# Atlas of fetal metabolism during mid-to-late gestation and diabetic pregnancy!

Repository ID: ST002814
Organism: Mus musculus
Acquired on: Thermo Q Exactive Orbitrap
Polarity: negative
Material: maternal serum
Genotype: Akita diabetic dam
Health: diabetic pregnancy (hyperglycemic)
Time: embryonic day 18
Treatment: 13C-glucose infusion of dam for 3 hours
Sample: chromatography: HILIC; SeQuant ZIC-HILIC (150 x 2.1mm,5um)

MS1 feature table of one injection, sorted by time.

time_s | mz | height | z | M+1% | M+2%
954 | 310.8765 | 1.4e5 | - | - | -
954 | 224.9146 | 1.1e5 | - | - | -
954 | 312.0100 | 8.1e4 | - | - | -
954 | 264.9074 | 8.0e4 | - | - | -
954 | 234.9437 | 5.8e4 | - | - | -
954 | 460.8408 | 4.0e4 | - | - | -
954 | 342.8716 | 3.8e4 | - | - | -
954 | 160.9478 | 3.5e4 | - | - | -
954 | 323.8729 | 3.4e4 | 1 | 31 | -
954 | 288.8947 | 3.3e4 | - | - | -
954 | 316.8920 | 3.3e4 | - | - | -
954 | 442.8300 | 3.0e4 | - | - | -
954 | 260.9223 | 2.9e4 | - | - | -
954 | 355.8768 | 2.2e4 | - | - | -
954 | 542.7884 | 2.0e4 | - | - | -
954 | 290.8871 | 1.8e4 | - | - | -
954 | 437.8237 | 1.6e4 | - | - | -
958 | 350.8688 | 1.2e5 | - | - | -
958 | 370.8711 | 6.4e4 | - | - | -
958 | 377.9814 | 5.8e4 | - | - | -
958 | 330.8791 | 5.5e4 | - | - | -
958 | 300.9154 | 5.0e4 | - | - | -
958 | 448.8349 | 4.5e4 | - | - | -
958 | 482.8232 | 4.2e4 | - | - | -
958 | 426.8539 | 4.0e4 | - | - | -
958 | 450.8289 | 2.7e4 | - | - | -
958 | 417.9738 | 2.6e4 | - | - | -
958 | 385.8606 | 1.7e4 | - | - | -
958 | 483.9450 | 1.6e4 | - | - | -
958 | 304.9000 | 1.6e4 | - | - | -
958 | 348.8701 | 1.5e4 | - | - | -
958 | 505.9888 | 1.5e4 | - | - | -
961 | 416.8405 | 1.1e5 | - | - | -
961 | 182.9908 | 1.1e5 | - | - | -
961 | 408.8531 | 1.0e5 | - | - | -
961 | 456.8330 | 6.1e4 | - | - | -
961 | 522.8038 | 4.9e4 | - | - | -
961 | 436.8432 | 4.8e4 | - | - | -
961 | 432.8566 | 3.9e4 | - | - | -
965 | 505.8321 | 8.6e4 | - | - | -
965 | 373.8832 | 8.6e4 | - | - | -
965 | 182.9560 | 8.5e4 | - | - | -
965 | 417.8598 | 7.6e4 | - | - | -
965 | 640.7759 | 3.2e4 | - | - | -
965 | 101.9793 | 2.9e4 | - | - | -
965 | 325.1829 | 2.7e4 | - | - | -
968 | 538.8183 | 5.8e4 | - | - | -
968 | 485.8365 | 3.9e4 | - | - | -
968 | 472.8476 | 2.6e4 | - | - | -
971 | 101.0592 | 3.8e5 | - | - | -
971 | 771.7393 | 3.4e5 | - | - | -
971 | 683.4364 | 1.9e5 | - | - | -
971 | 897.7011 | 1.7e5 | - | - | -
971 | 767.4102 | 1.5e5 | - | - | -
971 | 877.7037 | 1.5e5 | - | - | -
971 | 860.0427 | 1.3e5 | - | - | -
971 | 983.6671 | 1.3e5 | - | - | -
971 | 895.3640 | 1.1e5 | - | - | -
974 | 100.9741 | 3.7e5 | - | - | -
974 | 738.7532 | 3.5e5 | 1 | 16 | -
974 | 82.9728 | 2.6e5 | - | - | -
974 | 789.4001 | 2.5e5 | - | - | -
974 | 791.7358 | 2.2e5 | - | - | -
974 | 844.7192 | 2.0e5 | - | - | -
974 | 754.0792 | 1.6e5 | - | - | -
974 | 732.0893 | 1.4e5 | - | - | -
974 | 838.0535 | 1.2e5 | - | - | -
974 | 873.3765 | 1.2e5 | - | - | -
974 | 950.6833 | 1.0e5 | - | - | -
974 | 855.7219 | 8.8e4 | - | - | -
974 | 160.9632 | 7.6e4 | - | - | -
974 | 183.0300 | 7.5e4 | - | - | -
974 | 866.7130 | 6.8e4 | - | - | -
974 | 780.7580 | 6.6e4 | - | - | -
974 | 648.1146 | 5.7e4 | - | - | -
974 | 852.7143 | 4.9e4 | - | - | -
978 | 332.8996 | 1.4e5 | - | - | -
978 | 696.7727 | 1.2e5 | - | - | -
978 | 306.9205 | 8.1e4 | - | - | -
981 | 100.9945 | 3.6e5 | - | - | -
981 | 166.9322 | 3.2e5 | - | - | -
981 | 228.9715 | 3.2e5 | - | - | -
981 | 100.9870 | 2.7e5 | - | - | -
981 | 100.9790 | 2.4e5 | - | - | -
981 | 266.9281 | 2.4e5 | - | - | -
981 | 162.9363 | 2.2e5 | - | - | -
981 | 294.9157 | 2.1e5 | - | - | -
981 | 166.9811 | 1.6e5 | - | - | -
981 | 334.9666 | 1.4e5 | - | - | -
981 | 184.9750 | 1.2e5 | - | - | -
981 | 140.9825 | 1.1e5 | - | - | -
981 | 143.0309 | 1.0e5 | - | - | -
981 | 719.2593 | 9.7e4 | - | - | -
981 | 438.8632 | 8.9e4 | - | - | -
985 | 229.0212 | 5.3e5 | - | - | -
985 | 293.9187 | 5.3e5 | - | - | -
985 | 188.9638 | 4.7e5 | - | - | -
985 | 122.9621 | 4.7e5 | - | - | -
985 | 685.7705 | 4.6e5 | - | - | -
985 | 228.9560 | 4.4e5 | - | - | -
985 | 228.9653 | 3.7e5 | - | - | -
985 | 632.7890 | 3.7e5 | - | - | -
985 | 182.9873 | 3.4e5 | - | - | -
985 | 294.8464 | 3.4e5 | - | - | -
985 | 389.8755 | 3.2e5 | - | - | -
985 | 122.9847 | 3.1e5 | - | - | -
985 | 122.9575 | 3.0e5 | - | - | -
985 | 303.9079 | 3.0e5 | - | - | -
985 | 122.9754 | 2.9e5 | - | - | -
985 | 190.9534 | 2.8e5 | - | - | -
985 | 200.9558 | 2.8e5 | - | - | -
985 | 166.9485 | 2.7e5 | - | - | -
985 | 188.9572 | 2.7e5 | - | - | -
985 | 449.8590 | 2.6e5 | - | - | -
985 | 188.9493 | 2.6e5 | - | - | -
985 | 270.9778 | 2.6e5 | - | - | -
985 | 122.9716 | 2.5e5 | - | - | -
985 | 188.9736 | 2.5e5 | - | - | -
985 | 123.9999 | 2.5e5 | - | - | -
985 | 334.8282 | 2.4e5 | - | - | -
985 | 802.7375 | 2.4e5 | - | - | -
985 | 400.7775 | 2.3e5 | - | - | -
985 | 184.9390 | 2.2e5 | - | - | -
985 | 228.9084 | 2.1e5 | - | - | -
985 | 250.9387 | 2.1e5 | - | - | -
985 | 707.7672 | 2.0e5 | - | - | -
985 | 228.9784 | 1.9e5 | - | - | -
985 | 100.9915 | 1.9e5 | - | - | -
985 | 141.0205 | 1.9e5 | - | - | -
985 | 206.9385 | 1.8e5 | - | - | -
985 | 100.9980 | 1.8e5 | - | - | -
985 | 207.0268 | 1.7e5 | - | - | -
985 | 100.9884 | 1.7e5 | - | - | -
985 | 601.8030 | 1.7e5 | - | - | -
985 | 84.9891 | 1.7e5 | - | - | -
985 | 643.7939 | 1.6e5 | - | - | -
985 | 122.9594 | 1.6e5 | - | - | -
985 | 560.3133 | 1.5e5 | - | - | -
985 | 335.0541 | 1.5e5 | - | - | -
985 | 294.9621 | 1.5e5 | - | - | -
985 | 122.9462 | 1.4e5 | - | - | -
985 | 188.9002 | 1.4e5 | - | - | -
985 | 666.2776 | 1.4e5 | - | - | -
985 | 202.9512 | 1.4e5 | - | - | -
985 | 362.8897 | 1.3e5 | - | - | -
985 | 228.8803 | 1.2e5 | - | - | -
985 | 296.9178 | 1.2e5 | - | - | -
985 | 749.7581 | 1.2e5 | - | - | -
985 | 180.9593 | 1.1e5 | - | - | -
985 | 100.9693 | 1.1e5 | - | - | -
985 | 206.8679 | 1.1e5 | - | - | -
985 | 760.7490 | 1.1e5 | - | - | -
985 | 334.9213 | 1.1e5 | - | - | -
985 | 83.7239 | 1.0e5 | - | - | -
985 | 206.9833 | 9.9e4 | - | - | -
985 | 261.9169 | 9.9e4 | - | - | -
985 | 400.9592 | 8.9e4 | - | - | -
985 | 162.9731 | 8.2e4 | - | - | -
985 | 621.8120 | 7.9e4 | - | - | -
985 | 478.8554 | 7.8e4 | - | - | -
985 | 402.8824 | 7.6e4 | - | - | -
985 | 772.2417 | 7.5e4 | - | - | -
985 | 246.8971 | 7.4e4 | - | - | -
985 | 166.9854 | 7.1e4 | - | - | -
985 | 158.9872 | 6.0e4 | - | - | -
985 | 184.9506 | 5.9e4 | - | - | -
988 | 122.9612 | 5.7e5 | - | - | -
988 | 453.8481 | 5.3e5 | - | - | -
988 | 652.7862 | 4.3e5 | - | - | -
988 | 654.7849 | 3.7e5 | - | - | -
988 | 359.8903 | 3.6e5 | - | - | -
988 | 590.8119 | 3.6e5 | - | - | -
988 | 526.8251 | 3.5e5 | - | - | -
988 | 204.9692 | 3.4e5 | - | - | -
988 | 123.0033 | 3.4e5 | - | - | -
988 | 399.8822 | 3.3e5 | - | - | -
988 | 908.7030 | 2.7e5 | - | - | -
988 | 383.8871 | 2.6e5 | - | - | -
988 | 256.9257 | 2.5e5 | - | - | -
988 | 270.9414 | 2.5e5 | - | - | -
988 | 164.9765 | 2.2e5 | - | - | -
988 | 310.9337 | 2.2e5 | - | - | -
988 | 462.8661 | 2.1e5 | - | - | -
988 | 400.6521 | 1.9e5 | - | - | -
988 | 122.9482 | 1.7e5 | - | - | -
988 | 134.9712 | 1.7e5 | - | - | -
988 | 150.9609 | 1.7e5 | - | - | -
988 | 134.9839 | 1.7e5 | - | - | -
988 | 758.7494 | 1.7e5 | - | - | -
988 | 376.9049 | 1.6e5 | - | - | -
988 | 205.0056 | 1.5e5 | - | - | -
988 | 568.8300 | 1.5e5 | - | - | -
988 | 163.9926 | 1.5e5 | - | - | -
988 | 537.8297 | 1.4e5 | - | - | -
988 | 168.9715 | 1.3e5 | - | - | -
988 | 73.7257 | 1.2e5 | - | - | -
988 | 372.8913 | 1.2e5 | - | - | -
988 | 416.8973 | 1.2e5 | - | - | -
988 | 199.9540 | 1.1e5 | - | - | -
988 | 489.8513 | 1.1e5 | - | - | -
